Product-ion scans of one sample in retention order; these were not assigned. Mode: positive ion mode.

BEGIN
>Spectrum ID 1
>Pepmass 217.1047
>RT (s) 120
m/z        height
93.0700    5
100.9906   8
107.0470   11
128.9923   13
140.9985   3
142.9944   5
151.9404   7
200.9297   12
217.1046   100
END

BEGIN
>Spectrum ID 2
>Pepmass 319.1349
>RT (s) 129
m/z        height
84.0457    4
130.0619   4
147.0827   4
176.0517   5
182.0343   4
252.9916   4
261.1399   5
275.1187   4
317.1667   4
319.1338   100
END

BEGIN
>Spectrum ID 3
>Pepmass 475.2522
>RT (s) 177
m/z        height
80.0529    2
89.0596    11
102.0678   3
133.0861   13
144.0772   3
166.0898   3
177.1114   7
191.1071   3
219.1013   3
475.2515   100
END

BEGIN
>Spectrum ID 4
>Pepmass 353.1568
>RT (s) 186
m/z        height
83.0101    4
93.0687    6
125.0968   4
231.0708   5
256.1462   4
274.3279   4
291.1170   20
293.1359   19
351.1412   33
353.1580   100
END

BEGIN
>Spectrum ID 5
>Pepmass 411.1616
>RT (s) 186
m/z        height
87.0436    8
99.0424    8
115.0523   7
149.0941   10
199.1368   7
273.1472   7
351.1489   17
353.1517   7
405.2355   7
411.1653   100
END

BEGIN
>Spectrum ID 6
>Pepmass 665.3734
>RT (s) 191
m/z        height
89.0593    8
102.0673   3
133.0837   4
155.0974   2
166.0890   3
221.1391   3
581.3599   2
662.3635   3
663.3481   4
665.3721   100
END

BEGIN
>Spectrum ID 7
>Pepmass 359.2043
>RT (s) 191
m/z        height
95.0484    7
97.1008    5
105.0726   7
119.0835   6
133.0980   8
169.1185   6
179.1047   11
193.1287   7
231.1435   7
359.2050   100
END

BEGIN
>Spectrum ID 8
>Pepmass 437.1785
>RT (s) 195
m/z        height
91.0525    5
105.0704   5
119.0853   4
133.1034   10
175.1111   16
235.1325   32
317.1355   10
377.1569   82
378.1608   8
437.1788   100
END

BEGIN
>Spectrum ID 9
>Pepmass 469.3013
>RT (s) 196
m/z        height
89.0600    11
133.0866   6
143.1062   100
144.1092   10
177.1137   5
END

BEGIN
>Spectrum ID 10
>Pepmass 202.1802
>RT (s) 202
m/z        height
81.0729    4
156.1780   7
174.1853   100
175.1929   9
184.1719   15
202.1810   87
END

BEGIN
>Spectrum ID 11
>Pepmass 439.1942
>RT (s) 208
m/z        height
119.0863   3
177.1278   4
237.1467   3
259.1311   3
319.1489   7
379.1735   33
380.1773   5
437.1747   3
437.2420   6
439.1939   100
END

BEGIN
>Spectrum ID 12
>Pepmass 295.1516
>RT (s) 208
m/z        height
93.0687    7
115.0578   8
119.1102   6
159.1131   6
169.1209   8
177.1276   24
233.1322   9
235.1316   10
237.1478   8
295.1531   100
END

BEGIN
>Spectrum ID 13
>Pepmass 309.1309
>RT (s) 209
m/z        height
81.0707    13
107.0842   13
125.0964   11
193.1435   9
200.1481   9
249.1117   16
251.1207   8
307.1945   15
307.2663   10
309.1314   100
END

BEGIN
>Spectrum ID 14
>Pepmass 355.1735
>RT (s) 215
m/z        height
97.0663    10
110.0665   6
157.0861   8
159.1165   8
171.0143   8
177.1264   13
217.1098   10
338.1924   6
353.1912   8
355.1728   100
END

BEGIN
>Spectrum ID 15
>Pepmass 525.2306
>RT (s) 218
m/z        height
133.0854   3
145.1020   10
203.1418   3
241.1760   5
345.1713   4
405.1898   7
465.2094   28
466.2106   4
523.2634   5
525.2322   100
END

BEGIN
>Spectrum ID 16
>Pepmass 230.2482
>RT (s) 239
m/z        height
85.0971    2
90.0528    3
95.0417    2
128.9417   1
184.2095   2
202.2162   13
212.2379   3
223.7530   1
230.2480   100
END

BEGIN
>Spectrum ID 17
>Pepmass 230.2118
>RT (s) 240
m/z        height
133.0987   1
164.8767   1
184.1733   1
184.2044   3
202.2174   23
212.2025   8
212.2387   4
213.2014   1
230.2122   100
END

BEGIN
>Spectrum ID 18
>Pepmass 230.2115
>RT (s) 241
m/z        height
142.0777   1
181.1633   1
184.2012   5
202.2164   29
203.2169   2
212.2032   13
212.2361   3
230.2127   100
END

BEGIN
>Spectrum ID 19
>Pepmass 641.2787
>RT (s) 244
m/z        height
129.0711   4
133.0846   3
145.0994   4
199.1482   7
253.2181   3
401.1967   4
579.2739   3
581.2524   7
639.2990   44
641.2793   100
END

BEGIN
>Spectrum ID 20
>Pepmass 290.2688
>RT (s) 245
m/z        height
88.0740    10
106.0855   7
212.2017   2
227.1986   5
228.2067   2
242.2480   12
243.2533   2
288.2520   12
288.2923   2
290.2697   100
END

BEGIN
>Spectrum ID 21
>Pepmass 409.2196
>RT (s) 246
m/z        height
121.0993   10
149.1331   13
171.1355   24
259.0038   9
289.1769   13
349.1960   25
351.2144   9
405.1578   16
407.2036   20
409.2206   100
END

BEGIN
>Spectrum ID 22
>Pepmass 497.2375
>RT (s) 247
m/z        height
119.0854   5
171.1371   10
175.1480   6
377.1896   3
435.2357   13
436.2415   4
437.2124   16
438.2210   4
495.2565   58
497.2354   100
END

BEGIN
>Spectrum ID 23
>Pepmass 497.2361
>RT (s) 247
m/z        height
171.1373   8
175.1463   8
317.1726   4
375.2162   6
435.2345   18
436.2411   4
437.2148   17
438.2154   5
495.2562   99
497.2363   100
END

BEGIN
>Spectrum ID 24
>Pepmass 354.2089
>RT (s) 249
m/z        height
93.0695    11
95.0857    9
132.0919   7
170.1305   7
175.1480   26
227.0482   6
292.1877   6
313.1848   34
331.1962   100
332.1982   20
END

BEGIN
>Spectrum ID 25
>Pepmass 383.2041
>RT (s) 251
m/z        height
95.0471    5
121.1017   8
163.1441   8
175.1119   5
250.1317   6
261.1386   5
263.1609   8
323.1865   15
324.1829   8
383.2029   100
END

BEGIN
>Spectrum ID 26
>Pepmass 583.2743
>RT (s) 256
m/z        height
79.0536    4
171.1380   9
201.1657   4
401.2280   3
403.2119   4
521.2712   8
523.2530   11
580.2856   3
581.2930   56
583.2729   100
END

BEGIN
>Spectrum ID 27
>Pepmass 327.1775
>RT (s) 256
m/z        height
81.0688    23
83.0471    16
83.0830    13
145.0530   11
149.1342   53
167.1394   12
189.1644   22
207.1729   16
225.1127   11
327.1761   100
END

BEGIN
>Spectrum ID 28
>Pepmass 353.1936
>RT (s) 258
m/z        height
95.0816    8
119.0857   10
147.1169   10
171.1383   21
293.1729   29
313.1821   33
331.1933   39
351.1829   15
351.2101   14
353.1946   100
END

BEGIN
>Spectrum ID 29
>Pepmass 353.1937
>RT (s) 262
m/z        height
95.0839    8
109.0998   3
151.1470   9
233.1523   6
291.1932   3
293.1729   24
294.1755   4
331.1910   3
351.2133   16
353.1943   100
END

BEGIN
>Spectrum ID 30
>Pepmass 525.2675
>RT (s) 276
m/z        height
93.0691    4
95.0858    4
199.1684   8
203.1784   5
339.2900   6
405.2234   6
463.2691   7
465.2462   18
523.2866   53
525.2673   100
END

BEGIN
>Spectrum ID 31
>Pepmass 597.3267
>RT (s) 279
m/z        height
133.0856   7
517.3713   100
518.3712   25
519.3766   6
595.3134   10
597.3250   9
END

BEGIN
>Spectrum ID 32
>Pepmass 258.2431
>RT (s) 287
m/z        height
81.0695    1
230.2487   24
231.2507   1
240.2326   10
241.2349   1
258.2426   100
END

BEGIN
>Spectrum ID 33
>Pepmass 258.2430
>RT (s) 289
m/z        height
212.2387   2
230.2484   41
231.2513   4
240.2315   12
241.2338   2
258.2427   100
END

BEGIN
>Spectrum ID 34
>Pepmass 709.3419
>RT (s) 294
m/z        height
89.0581    18
133.0845   14
177.1117   10
297.2422   12
409.2369   11
469.2546   13
529.2815   15
707.3652   36
707.4191   100
709.3421   82
END

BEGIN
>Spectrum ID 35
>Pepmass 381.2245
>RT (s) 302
m/z        height
81.0667    3
121.0984   5
179.1806   10
261.1812   5
319.2278   14
321.2050   23
322.2046   6
359.2274   10
379.2466   46
381.2258   100
END

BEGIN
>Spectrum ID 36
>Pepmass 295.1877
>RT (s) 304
m/z        height
81.0712    11
99.0297    8
145.0625   9
165.0548   7
168.1041   12
204.0502   8
217.1919   7
235.1703   12
235.2055   12
295.1899   100
END

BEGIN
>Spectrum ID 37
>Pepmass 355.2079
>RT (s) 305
m/z        height
135.1143   4
151.1499   4
171.0167   4
177.1644   3
293.1727   6
295.1890   4
353.1931   12
353.2311   4
353.3135   8
355.2071   100
END

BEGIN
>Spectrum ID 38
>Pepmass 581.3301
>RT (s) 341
m/z        height
227.2001   100
228.2041   13
579.3488   12
581.3271   49
END

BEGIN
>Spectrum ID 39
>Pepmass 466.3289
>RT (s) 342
m/z        height
84.0806    7
155.0090   8
227.1997   10
294.3160   70
295.3177   9
312.3276   26
313.3302   6
392.2898   11
448.3172   21
466.3307   100
END

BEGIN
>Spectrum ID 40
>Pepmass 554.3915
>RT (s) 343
m/z        height
227.2006   100
228.2039   14
554.3907   8
END

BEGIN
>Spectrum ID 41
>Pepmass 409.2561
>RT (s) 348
m/z        height
81.0670    2
95.0853    6
207.2136   4
227.2018   3
228.2019   3
289.2123   2
349.2346   22
350.2362   2
407.2729   4
409.2573   100
END

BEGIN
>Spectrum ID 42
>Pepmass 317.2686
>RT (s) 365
m/z        height
81.0702    9
95.0859    18
109.0986   5
187.1054   4
202.0469   4
211.2013   7
255.2325   100
256.2376   14
END

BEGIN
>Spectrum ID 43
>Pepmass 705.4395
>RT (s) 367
m/z        height
184.0745   27
375.1997   15
447.2214   21
467.3096   11
547.3090   93
548.3102   22
563.3034   100
564.3093   20
703.4224   54
705.4368   98
END

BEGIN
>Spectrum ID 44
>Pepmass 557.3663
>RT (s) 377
m/z        height
89.0586    1
133.0860   1
171.1382   1
172.1408   1
255.2319   2
259.2421   1
413.2522   1
555.3450   1
557.3661   100
END

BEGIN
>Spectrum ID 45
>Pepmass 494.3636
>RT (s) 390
m/z        height
89.0586    11
166.0898   5
255.2316   86
256.2344   16
283.2636   100
284.2664   18
322.3460   15
340.3570   9
377.2146   6
494.3627   34
END

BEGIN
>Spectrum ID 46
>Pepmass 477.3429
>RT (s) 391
m/z        height
89.0581    6
255.2317   100
256.2370   10
283.2625   23
END

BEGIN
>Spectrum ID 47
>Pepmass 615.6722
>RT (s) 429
m/z        height
119.1366   1
121.1553   2
133.1451   1
135.1759   2
149.1933   2
435.5313   1
570.6590   2
612.6481   1
613.6919   15
615.6715   100
END

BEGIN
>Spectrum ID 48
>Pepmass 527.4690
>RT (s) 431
m/z        height
81.0869    1
89.0778    3
133.1114   1
177.1490   2
271.1690   1
311.3618   17
312.3646   4
524.4338   1
525.4905   2
527.4681   100
END

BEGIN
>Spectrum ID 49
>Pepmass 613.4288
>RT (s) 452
m/z        height
311.2947   7
312.2965   2
413.2509   1
593.4644   1
610.4893   1
611.4199   1
613.4291   100
END

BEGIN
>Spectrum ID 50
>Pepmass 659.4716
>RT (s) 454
m/z        height
312.3016   2
657.4550   35
659.4714   100
END

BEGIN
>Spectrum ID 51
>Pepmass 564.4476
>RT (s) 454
m/z        height
171.1376   97
172.1418   10
199.1687   4
227.2005   100
228.2039   12
311.2944   7
564.4465   5
END

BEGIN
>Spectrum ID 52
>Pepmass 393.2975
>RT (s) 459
m/z        height
121.0284   2
149.0228   40
150.0251   3
167.0335   7
281.1693   2
393.2978   100
END

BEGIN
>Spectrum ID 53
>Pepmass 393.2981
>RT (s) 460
m/z        height
121.0281   6
149.0231   100
150.0257   11
167.0337   16
393.2982   61
END

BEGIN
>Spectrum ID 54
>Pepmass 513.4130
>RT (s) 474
m/z        height
87.0419    1
97.1016    1
142.0289   4
183.0934   1
188.1665   1
227.2006   1
488.9295   1
510.4130   1
511.3595   11
513.4127   100
END

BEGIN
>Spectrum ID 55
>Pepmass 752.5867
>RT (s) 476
m/z        height
171.1380   66
172.1415   10
199.1701   44
200.1750   7
227.2002   51
255.2314   79
256.2359   11
283.2634   15
748.5203   7
752.5897   100
END

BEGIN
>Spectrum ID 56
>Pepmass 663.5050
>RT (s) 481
m/z        height
133.0847   5
171.1375   40
199.1690   21
227.2005   17
255.2324   34
256.2346   7
339.3257   100
340.3295   17
660.4702   7
END

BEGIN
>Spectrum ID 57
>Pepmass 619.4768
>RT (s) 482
m/z        height
171.1374   95
172.1405   9
199.1687   43
200.1709   4
227.2000   45
228.2029   5
255.2312   100
256.2345   13
339.3253   47
340.3298   10
END

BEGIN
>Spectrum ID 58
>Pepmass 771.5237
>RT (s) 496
m/z        height
117.0894   3
227.2012   7
228.2063   2
311.2944   5
312.2959   2
457.2763   2
487.3246   2
545.3300   19
546.3346   5
771.5237   100
END

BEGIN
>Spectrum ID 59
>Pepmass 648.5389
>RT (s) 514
m/z        height
171.1378   14
199.1674   5
227.2005   100
228.2030   16
255.2337   8
283.2637   13
648.5411   32
END

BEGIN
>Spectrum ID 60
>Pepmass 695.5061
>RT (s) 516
m/z        height
171.1376   3
172.1425   2
227.2017   13
228.2050   5
283.2639   2
367.3565   16
368.3603   4
692.5675   2
693.5718   2
695.5070   100
END

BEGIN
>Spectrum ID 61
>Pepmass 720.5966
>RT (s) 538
m/z        height
171.1373   41
199.1693   8
227.2001   80
228.2043   11
255.2316   78
256.2354   16
283.2633   8
311.2938   38
312.2985   8
720.5988   100
END

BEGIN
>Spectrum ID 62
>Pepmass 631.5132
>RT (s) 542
m/z        height
227.2001   92
228.2036   12
255.2313   100
256.2346   15
END

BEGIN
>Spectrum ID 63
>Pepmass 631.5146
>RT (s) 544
m/z        height
171.1374   13
199.1688   21
227.2002   85
228.2025   13
255.2323   100
256.2358   13
283.2636   22
284.2675   4
311.2937   14
END

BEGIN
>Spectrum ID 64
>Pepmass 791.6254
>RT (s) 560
m/z        height
199.1691   10
227.2001   100
228.2043   12
255.2319   43
256.2332   4
283.2624   95
284.2663   16
311.2940   14
END

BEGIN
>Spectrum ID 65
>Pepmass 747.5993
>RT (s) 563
m/z        height
227.2004   100
228.2042   13
255.2318   52
256.2355   8
283.2635   86
284.2669   15
311.2957   6
END

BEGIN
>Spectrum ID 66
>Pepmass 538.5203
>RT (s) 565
m/z        height
252.2709   7
264.2690   100
265.2721   17
282.2787   13
490.4968   4
502.5002   5
520.5095   31
521.5123   6
END

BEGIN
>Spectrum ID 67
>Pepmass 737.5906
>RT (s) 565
m/z        height
157.1022   1
255.2298   1
284.2673   2
311.2946   1
312.2990   1
651.3433   1
734.6198   2
735.4440   2
735.6050   1
737.5910   100
END

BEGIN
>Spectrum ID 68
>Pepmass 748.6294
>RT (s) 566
m/z        height
199.1670   3
227.2005   31
228.2034   4
255.2307   10
256.2359   2
283.2630   25
284.2666   4
309.2780   2
311.2978   4
748.6280   100
END

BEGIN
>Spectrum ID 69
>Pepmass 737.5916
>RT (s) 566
m/z        height
283.2568   2
284.2648   1
481.3531   1
482.3539   1
734.6215   2
735.4450   2
737.5918   100
END

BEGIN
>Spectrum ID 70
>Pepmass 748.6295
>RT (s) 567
m/z        height
227.1995   55
228.2019   11
255.2326   21
283.2642   30
284.2646   5
309.2792   29
310.2826   10
311.2966   5
746.6230   7
748.6305   100
END

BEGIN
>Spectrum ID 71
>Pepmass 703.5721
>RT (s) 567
m/z        height
199.1695   17
200.1760   6
227.2003   97
228.2022   14
255.2309   68
256.2430   5
283.2640   100
284.2674   11
286.1447   8
311.2950   32
END

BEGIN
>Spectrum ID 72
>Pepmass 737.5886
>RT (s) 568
m/z        height
133.0921   1
283.2675   2
284.2655   1
311.2981   1
312.2947   1
313.2825   1
734.6307   1
735.4594   1
735.5800   1
737.5894   100
END

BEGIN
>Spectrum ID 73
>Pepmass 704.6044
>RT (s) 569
m/z        height
199.1698   5
226.1245   5
227.2017   35
255.2316   16
256.2365   5
283.2657   36
284.2639   8
286.1422   6
387.3301   4
704.6033   100
END

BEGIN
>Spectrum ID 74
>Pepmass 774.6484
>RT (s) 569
m/z        height
111.0862   5
227.2007   32
283.2646   14
309.2784   16
310.2845   8
311.2994   6
770.5815   100
771.5866   54
772.5515   5
774.6456   47
END

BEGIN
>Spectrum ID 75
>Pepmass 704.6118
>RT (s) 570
m/z        height
117.0932   5
147.1169   4
227.2004   39
255.2326   23
256.2421   8
283.2640   28
339.3289   5
701.4104   5
702.4803   6
704.6086   100
END

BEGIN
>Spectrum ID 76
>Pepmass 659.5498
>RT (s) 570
m/z        height
227.2020   100
228.2057   20
255.2337   65
256.2385   6
283.2648   84
284.2678   7
311.2966   4
END

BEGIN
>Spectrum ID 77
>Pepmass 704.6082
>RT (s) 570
m/z        height
227.1759   11
227.2025   61
228.2010   15
255.2355   9
283.2686   35
284.2702   7
309.2835   17
311.2995   9
701.3823   8
704.6095   100
END

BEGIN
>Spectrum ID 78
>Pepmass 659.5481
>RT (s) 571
m/z        height
227.2027   100
228.2079   20
255.2333   46
256.2299   7
283.2650   62
284.2683   18
311.3005   7
END

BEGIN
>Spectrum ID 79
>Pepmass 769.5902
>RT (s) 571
m/z        height
227.2041   11
228.2045   3
309.2835   13
310.2959   3
311.2947   9
312.3025   3
388.2769   3
765.6210   9
766.6646   3
769.5878   100
END

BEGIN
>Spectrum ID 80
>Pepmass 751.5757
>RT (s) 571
m/z        height
155.0728   3
238.8550   4
283.2647   7
359.3586   3
554.3721   3
747.5206   4
748.5197   4
748.6367   14
749.6387   7
751.5744   100
END

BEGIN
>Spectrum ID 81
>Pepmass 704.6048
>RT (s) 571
m/z        height
131.1319   10
227.2007   100
228.1973   13
255.2313   22
283.2605   23
284.2597   14
309.2760   42
311.2965   11
702.6170   10
704.6059   55
END

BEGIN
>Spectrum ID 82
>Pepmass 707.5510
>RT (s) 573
m/z        height
115.0741   1
255.2369   2
283.2584   1
367.8042   1
704.5107   2
704.5711   1
704.6171   2
705.4520   2
705.6088   2
707.5471   100
END

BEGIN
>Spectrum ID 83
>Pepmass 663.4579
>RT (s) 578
m/z        height
251.0461   15
327.0776   20
383.1457   26
439.2065   52
440.2028   9
495.2688   38
551.3339   26
607.3963   100
608.3930   29
663.4592   89
END

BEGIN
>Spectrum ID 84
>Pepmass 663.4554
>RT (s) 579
m/z        height
251.0478   18
327.0798   36
383.1438   23
439.2070   56
495.2696   54
496.2745   18
551.3323   34
607.3942   84
608.3956   31
663.4581   100
END

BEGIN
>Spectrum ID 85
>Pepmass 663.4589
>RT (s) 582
m/z        height
251.0479   38
327.0814   49
383.1393   43
439.2058   100
440.2096   19
495.2707   90
496.2713   26
551.3306   29
607.3943   65
663.4579   84
END

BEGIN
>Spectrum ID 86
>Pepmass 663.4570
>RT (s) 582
m/z        height
327.0846   20
383.1424   55
439.2093   76
440.2058   19
495.2652   80
496.2652   30
551.3362   39
607.3983   92
608.3926   41
663.4620   100
END

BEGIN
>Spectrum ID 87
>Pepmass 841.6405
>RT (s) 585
m/z        height
117.0881   1
255.2325   2
283.2575   1
285.2670   1
311.2929   1
837.6808   2
838.7064   1
839.6476   1
839.7051   1
841.6408   100
END

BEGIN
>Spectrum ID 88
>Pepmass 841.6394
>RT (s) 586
m/z        height
227.2012   1
255.2354   1
283.2673   1
284.2668   1
613.4270   1
837.6837   2
838.6973   1
839.7094   1
841.6403   100
END

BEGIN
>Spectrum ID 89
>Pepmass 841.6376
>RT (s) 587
m/z        height
227.2007   2
228.2012   1
255.2352   1
283.2584   1
311.3010   1
312.2961   1
725.7549   1
837.6783   2
838.6889   2
841.6398   100
END

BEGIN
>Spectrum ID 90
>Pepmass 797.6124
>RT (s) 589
m/z        height
227.1982   1
255.2310   1
256.2372   1
284.2691   1
311.2924   1
793.6558   2
794.4933   1
794.6611   1
795.6355   4
797.6128   100
END

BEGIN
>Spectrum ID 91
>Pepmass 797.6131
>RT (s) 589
m/z        height
228.2046   1
255.2303   1
284.2690   1
312.3013   1
541.3789   1
569.4058   1
793.6516   1
793.6994   1
795.6263   2
797.6133   100
END

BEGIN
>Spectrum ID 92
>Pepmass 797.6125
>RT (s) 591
m/z        height
227.2032   1
255.2332   1
311.2984   1
793.6583   1
794.6567   1
795.6392   1
797.6127   100
END

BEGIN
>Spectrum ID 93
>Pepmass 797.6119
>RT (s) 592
m/z        height
227.1943   2
309.2789   2
311.3036   1
329.1549   1
541.3792   1
793.6458   1
794.6573   2
795.5587   1
795.6363   2
797.6116   100
END

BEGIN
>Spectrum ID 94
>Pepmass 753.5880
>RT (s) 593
m/z        height
147.1224   1
161.1335   1
167.0728   1
228.2055   1
311.2891   2
326.9626   1
600.7026   2
751.4780   1
751.5262   1
753.5843   100
END

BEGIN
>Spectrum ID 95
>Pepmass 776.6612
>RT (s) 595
m/z        height
227.1945   5
255.2328   30
283.2649   18
310.2794   7
311.2954   37
465.3529   7
515.6971   5
551.3808   5
774.6849   6
776.6579   100
END

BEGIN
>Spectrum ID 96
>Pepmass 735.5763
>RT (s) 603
m/z        height
255.2352   4
309.2773   2
311.2908   2
591.5496   3
592.5478   1
673.0995   1
732.6336   7
733.5644   2
733.6376   6
735.5753   100
END

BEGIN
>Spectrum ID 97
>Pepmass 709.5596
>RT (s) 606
m/z        height
124.9993   5
163.9971   3
184.0724   3
221.1539   2
257.1334   2
341.2050   2
348.0868   2
635.1053   2
658.9174   3
709.5598   100
END

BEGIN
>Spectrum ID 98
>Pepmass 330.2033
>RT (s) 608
m/z        height
83.0603    24
124.0854   100
165.1139   42
207.1263   48
208.1308   19
226.8954   40
254.8877   22
282.8811   72
284.8794   29
308.8981   24
END

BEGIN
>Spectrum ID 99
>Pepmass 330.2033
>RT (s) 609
m/z        height
124.0877   25
165.1122   41
196.8843   14
204.8754   19
207.1298   19
208.8845   18
226.8918   46
264.8720   15
282.8853   100
284.8853   68
END

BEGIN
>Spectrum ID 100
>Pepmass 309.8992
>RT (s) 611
m/z        height
84.9599    25
167.8881   29
168.8903   38
196.8877   33
258.8866   34
262.8783   40
264.9180   31
284.8826   82
285.8862   38
286.8803   100
END

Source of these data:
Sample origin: Homo sapiens
Acquired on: maXis
Extract: 90% ethanol-water
Material: feces (swab extract)
Dataset: AMG Veg 500 09222016
Tags: fecal, American Gut, plant eaters
MassIVE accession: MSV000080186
